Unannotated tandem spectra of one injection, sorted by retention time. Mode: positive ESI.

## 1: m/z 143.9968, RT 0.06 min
56.9653  2
60.9869  1
70.0129  1
71.9522  1
78.9971  3
79.0180  6
84.9598  100
88.0232  3
97.0076  11
102.0129  3
102.9702  20
104.0084  1
120.0236  38
120.9808  7
121.0271  1
121.9660  3
122.0192  63
125.9861  2
143.9965  2

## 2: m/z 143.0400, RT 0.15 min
56.9426  1
56.9652  3
60.0448  1
60.9869  2
70.0129  4
72.9375  4
78.9971  5
79.0180  27
84.9597  96
88.0231  15
90.9476  2
97.0075  17
102.0129  8
102.9702  19
113.9635  3
118.9674  1
120.0235  100
120.9809  7
125.9863  1
143.0403  3

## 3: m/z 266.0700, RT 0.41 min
70.0654  1
80.9480  51
82.9450  28
84.0807  5
90.9765  1
96.9216  2
110.0712  2
122.0708  2
129.1021  2
134.0324  100
135.0027  4
135.0359  1
150.9766  5
164.9301  3
248.1126  3

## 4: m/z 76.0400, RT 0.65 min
51.0234  2
56.9652  19
58.0292  35
58.0655  10
59.0734  6
59.6543  1
76.0395  100

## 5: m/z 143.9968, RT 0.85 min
56.9652  2
71.9522  1
84.9598  100
86.0964  1
97.0076  4
102.9702  18
120.0236  13
120.9807  7
121.9661  2
122.0192  23
125.9860  2
143.9966  2

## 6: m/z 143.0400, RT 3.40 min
56.9653  3
60.9581  3
60.9869  2
70.0128  4
72.9374  4
78.9972  4
79.0180  23
84.9598  96
88.0232  13
90.9477  1
97.0076  20
97.0285  1
102.0130  9
102.9702  18
113.9636  3
118.9680  2
120.0236  100
120.9808  6
121.0272  1
125.9861  2
131.9740  1
143.0406  3

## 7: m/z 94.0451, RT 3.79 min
53.0392  2
58.9983  1
62.0241  6
71.0294  100
72.0280  5
77.0085  1
80.0345  23
81.0335  1

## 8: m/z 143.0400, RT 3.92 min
56.9652  8
60.0448  1
60.9581  7
60.9867  2
61.0076  1
70.0128  15
72.9374  1
78.9973  5
79.0181  83
84.9598  62
88.0232  44
97.0076  21
97.0285  1
102.0130  9
102.9702  11
113.9639  1
118.9680  2
120.0236  100
120.9808  4
121.0269  1
125.9863  1
143.0404  4

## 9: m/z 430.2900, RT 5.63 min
70.0654  11
86.1153  4
159.9734  6
166.8758  6
196.1048  6
264.1606  6
305.9818  5
430.2928  100

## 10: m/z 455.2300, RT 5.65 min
50.9491  7
54.9950  6
85.9242  7
211.0942  11
455.2249  100

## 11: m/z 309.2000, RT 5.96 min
80.0320  4
124.9581  4
188.1846  5
236.9783  5
274.0720  23
291.1934  7
309.2021  100

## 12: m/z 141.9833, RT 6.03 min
56.9653  9
59.9307  1
60.0448  1
60.9581  3
61.0076  1
70.0129  19
72.9375  2
79.0180  100
88.0232  49
97.0284  2
102.0339  2
113.9637  2
118.9674  8
120.0236  5

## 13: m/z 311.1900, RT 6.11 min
76.0391  9
84.9598  10
143.0727  7
156.0117  13
156.0771  12
225.1573  9
246.9034  10
264.9147  14
311.1922  100

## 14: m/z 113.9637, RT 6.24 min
59.0608  3
62.0241  5
68.0498  2
71.0294  100
71.9522  3
72.9374  66
80.0346  19
90.0009  2
90.9477  23
91.0009  4
94.0450  2
96.0809  2
99.0060  2
100.0243  5
108.9582  4
113.9637  10

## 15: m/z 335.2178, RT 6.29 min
57.9756  5
84.9598  13
95.0860  5
109.9377  5
118.8565  6
253.1116  7
266.7090  5
271.1222  63
289.1307  13
291.1167  5
324.9992  6
335.2186  100

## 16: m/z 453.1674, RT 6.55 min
74.9788  3
93.9850  3
174.0002  3
194.0517  3
218.8023  4
268.9106  3
286.3141  3
311.2568  18
312.2617  5
319.7280  3
453.1678  100

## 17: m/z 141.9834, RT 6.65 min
56.9652  9
59.9307  1
60.9581  2
61.0076  1
70.0129  19
79.0181  100
88.0232  47
97.0283  1
102.0338  2
113.9639  1
118.9674  9

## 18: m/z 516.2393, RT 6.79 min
50.0242  4
56.0035  4
80.9481  7
111.0439  5
154.9416  8
172.9522  9
183.8254  5
210.9682  19
228.9789  10
319.1942  10
337.2049  8
392.2204  5
455.1866  27
473.1978  100
474.2037  8

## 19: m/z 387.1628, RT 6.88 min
79.8720  5
80.9477  10
136.9211  12
154.9322  37
172.9428  76
190.9531  71
243.7775  6
251.1141  5
323.1196  28
341.1313  100
364.1460  7

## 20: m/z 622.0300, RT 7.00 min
125.9913  26
168.0023  6
185.9488  5
204.9733  5
243.9398  6
245.9365  14
246.9214  7
247.9328  8
267.9412  6
269.9342  7
287.9461  7
289.9423  15
290.9264  6
309.9476  5
329.9581  5
331.9539  9
351.9611  5
393.9705  5
446.0149  5
477.9873  8
540.0056  7
622.0303  100

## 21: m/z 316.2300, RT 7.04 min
73.0805  29
97.0649  40
106.0499  70
187.1131  100
188.1154  49
214.9191  44
252.8971  43
270.9081  45
296.1989  31
301.8752  31

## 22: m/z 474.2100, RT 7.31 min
91.9467  2
186.0937  2
369.1407  7
387.1507  53
388.1553  9
392.1579  2
405.1618  100
406.1650  8
410.1672  8
423.1678  13
428.1790  16
429.1844  2

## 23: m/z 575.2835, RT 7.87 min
116.9127  2
142.9389  4
143.9191  3
151.9116  3
455.3360  17
575.2837  100

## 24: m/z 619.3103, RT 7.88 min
54.0378  2
142.9388  8
151.0350  2
227.7567  2
239.0872  3
243.0680  2
499.3604  19
532.6921  2
619.3107  100

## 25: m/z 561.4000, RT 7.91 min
89.0597  11
121.0649  3
133.0855  5
147.0871  3
305.2466  4
441.1805  3
561.3973  100

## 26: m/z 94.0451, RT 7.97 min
53.0390  2
53.9980  13
54.0343  11
58.9983  1
62.0242  6
67.0545  3
71.0294  100
72.0280  5
77.9689  1
80.0345  16
81.0334  2
83.0381  2

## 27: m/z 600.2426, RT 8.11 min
54.0748  2
58.9906  2
68.9305  2
91.0542  57
137.0417  11
176.1781  2
177.0883  100
181.1007  4
193.8681  3
195.0260  2
207.0990  47
210.1299  2
253.1407  3
283.1499  11
286.0723  13
418.1214  3
561.7702  3

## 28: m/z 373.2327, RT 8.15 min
69.0141  5
81.0705  6
89.1227  6
91.0542  12
152.1156  6
171.9901  6
333.1489  9
369.9721  7
373.2339  100

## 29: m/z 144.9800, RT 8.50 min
62.9294  17
80.9399  1
81.0143  2
85.0396  1
88.0757  1
90.0195  2
103.9555  12
120.9649  4
121.9661  100
144.9821  12

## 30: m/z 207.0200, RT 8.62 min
84.9459  1
84.9598  4
113.9637  1
115.9641  100
116.9725  4
124.0867  1
133.9746  35
138.9799  1
142.9746  1
143.9967  2
148.0870  1
156.9907  10
165.1136  3
165.9910  8
166.0976  2
184.0015  13
207.0177  2

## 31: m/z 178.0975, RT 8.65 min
56.9653  2
57.9352  4
72.9374  2
98.9612  7
113.9637  3
116.9719  100
131.9741  1
139.9879  46
140.0683  2
148.9618  14
171.9777  6

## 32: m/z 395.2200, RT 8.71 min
116.9718  33
116.9845  27
131.0002  18
140.0003  12
145.0156  22
158.9950  32
170.9944  19
173.0104  61
174.9899  71
177.0054  46
181.0523  14
185.0110  16
187.0269  20
189.0054  62
191.0215  15
195.0679  15
203.0210  21
209.0833  17
313.1667  41
331.1778  100
349.1892  53
372.2033  14

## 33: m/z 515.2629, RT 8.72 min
142.9386  19
251.0469  2
307.1091  2
347.2535  1
363.1721  4
395.3139  5
411.3064  1
419.2360  1
435.3064  2
515.2627  100

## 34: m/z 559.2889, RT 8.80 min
80.9478  1
107.0076  1
142.9385  12
236.2376  3
325.0819  1
391.2776  1
439.3396  11
440.3426  1
444.1926  1
479.3318  3
559.2887  100

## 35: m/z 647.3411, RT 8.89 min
86.0967  4
142.9385  7
184.0733  77
381.0970  4
527.3922  26
647.3411  100

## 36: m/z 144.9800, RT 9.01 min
62.9294  17
80.9396  1
85.0398  1
103.9555  11
120.9648  3
121.9661  100
122.9705  1
144.9821  13

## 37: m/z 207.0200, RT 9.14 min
84.9459  1
113.9636  2
115.9641  100
116.9723  4
124.0870  1
131.9741  1
133.9746  32
138.9798  1
142.9747  2
148.0868  2
156.9907  11
165.1135  5
165.9909  7
166.0972  2
184.0014  13
190.0976  1
207.0175  3

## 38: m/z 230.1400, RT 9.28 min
53.0021  2
57.0701  2
58.0656  3
107.0606  3
118.9493  3
148.0873  25
149.0828  10
165.9624  3
172.0874  5
188.0941  4
188.1185  3
189.1136  11
190.0970  3
230.1418  100

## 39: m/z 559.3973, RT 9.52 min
57.0703  16
69.0701  6
71.0858  7
79.8780  7
95.0721  7
100.0754  9
120.0185  7
144.8277  9
469.3282  7
559.3913  100

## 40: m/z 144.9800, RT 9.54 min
62.9294  16
103.9555  12
120.9649  1
121.9661  100
122.9702  1
144.9821  13

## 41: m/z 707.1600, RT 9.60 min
73.0470  8
74.0507  6
75.9281  6
91.0574  29
93.0542  9
161.1030  7
184.0731  100
358.0670  12
390.1384  8
465.7809  8

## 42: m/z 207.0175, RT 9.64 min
74.9378  1
83.0604  1
84.9457  1
115.9640  100
116.0524  2
116.9724  4
124.0870  2
133.9745  33
138.9801  2
142.9751  1
148.0867  2
156.9907  11
165.1134  8
165.9909  7
166.0970  3
184.0014  13
190.0973  2
207.0173  3

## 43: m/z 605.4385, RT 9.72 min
57.0703  7
67.0545  4
69.0701  10
71.0857  7
81.0700  6
83.0855  5
95.0857  11
109.1009  6
605.4377  100

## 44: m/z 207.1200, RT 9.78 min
115.9640  100
116.9728  4
124.0869  1
125.9720  1
133.9745  33
138.9799  2
142.9747  1
148.0869  1
156.9906  11
165.1133  4
165.9908  7
166.0972  2
184.0014  12

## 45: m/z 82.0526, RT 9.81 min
54.0343  88
67.0294  78
82.0526  100

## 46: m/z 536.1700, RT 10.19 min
73.0470  10
91.0573  21
114.0731  2
149.0448  18
167.0554  44
168.0558  2
190.0714  2
221.0843  3
223.0636  5
225.0428  5
239.0946  11
281.0498  12
282.0508  2
283.0310  4
299.0611  100
300.0617  14
344.9764  12
345.9795  2
359.0277  7
415.0353  7
503.1070  1

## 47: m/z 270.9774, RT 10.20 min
57.0704  5
71.0858  9
135.0027  100
195.0664  4

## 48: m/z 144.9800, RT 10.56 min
62.9294  18
103.9555  12
121.9661  100
122.9701  1
144.9821  13

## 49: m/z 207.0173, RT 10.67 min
58.0655  3
83.0604  1
84.9456  1
115.9640  100
116.0526  2
116.9722  5
124.0868  4
133.9745  36
138.9802  2
148.0871  3
156.9908  10
165.1135  12
165.9909  8
166.0973  4
184.0016  14
190.0967  1
207.0169  2

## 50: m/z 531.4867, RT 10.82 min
53.9066  4
90.9766  7
158.9637  10
226.9513  7
427.1204  6
427.1790  5
492.9113  7
531.4846  100

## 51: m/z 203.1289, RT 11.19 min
54.9626  5
121.0420  7
121.0762  10
122.0718  6
145.0772  8
161.1080  9
162.1032  13
163.0864  7
175.0984  7
176.8866  7
186.1033  7
203.1312  100

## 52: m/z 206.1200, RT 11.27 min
58.0656  4
83.0606  1
115.9641  100
116.0528  4
116.9717  3
123.0439  3
124.0866  3
133.9747  37
138.9799  1
142.9750  1
148.0871  2
156.9908  11
163.0979  1
164.1180  1
165.1017  1
165.1134  8
165.9909  10
166.0981  1
184.0015  15
191.1421  1

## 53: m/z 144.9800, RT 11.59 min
62.9294  16
103.9555  12
121.9661  100
122.9705  1
144.9822  12

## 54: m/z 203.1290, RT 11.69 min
54.9190  6
89.9145  6
120.9650  7
121.0760  28
135.0918  8
162.1030  39
163.0865  7
186.1021  15
203.1321  100

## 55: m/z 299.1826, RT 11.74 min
52.9419  2
162.9975  4
253.1766  11
299.1823  100

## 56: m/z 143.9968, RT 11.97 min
56.9652  11
60.9581  2
61.0076  3
70.0128  34
79.0180  100
80.0159  1
81.0143  2
84.9597  4
88.0231  22
91.0277  2
102.0338  3
121.9661  6
122.0192  3

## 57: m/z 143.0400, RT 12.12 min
56.9652  10
60.9581  4
60.9868  1
61.0076  2
70.0129  21
78.9972  2
79.0180  100
84.9598  14
88.0232  43
97.0076  8
97.0285  1
102.0130  4
102.0338  1
102.9702  2
118.9674  1
120.0236  41
143.0401  2

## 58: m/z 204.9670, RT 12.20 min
84.9599  13
113.9638  27
115.0822  7
121.9579  12
128.9509  8
131.9741  13
139.9820  100
140.9827  6
149.0235  10
162.9974  6
163.9412  8
180.9604  12
182.9557  7
200.9671  9

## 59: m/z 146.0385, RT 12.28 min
64.9276  2
71.9295  20
72.9373  9
78.9972  4
88.9526  14
89.9398  68
90.9474  4
97.0076  28
102.0131  1
106.9632  2
107.9504  74
113.9634  2
120.0236  13
122.0198  2
123.9645  8
124.0146  18
125.9609  95
128.9508  2
129.9541  1
130.0079  12
130.0286  1
130.9664  100

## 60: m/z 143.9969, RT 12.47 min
56.9653  4
60.9869  2
70.0129  4
71.9522  1
78.9972  3
79.0181  20
84.9598  100
88.0232  11
97.0076  14
102.0130  4
102.9703  18
104.0086  1
120.0236  47
120.9808  7
121.0274  2
121.9661  4
122.0192  48
125.9862  2
143.9970  2

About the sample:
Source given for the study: food fermentation metagenome
MS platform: Q Exactive
Preparation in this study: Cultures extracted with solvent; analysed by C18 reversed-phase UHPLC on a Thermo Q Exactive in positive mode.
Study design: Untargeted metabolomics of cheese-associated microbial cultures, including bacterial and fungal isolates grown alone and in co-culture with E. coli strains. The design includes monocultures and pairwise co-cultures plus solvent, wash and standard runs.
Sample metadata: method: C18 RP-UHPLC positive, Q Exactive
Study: cheese cultures - Jan 2018
Accession: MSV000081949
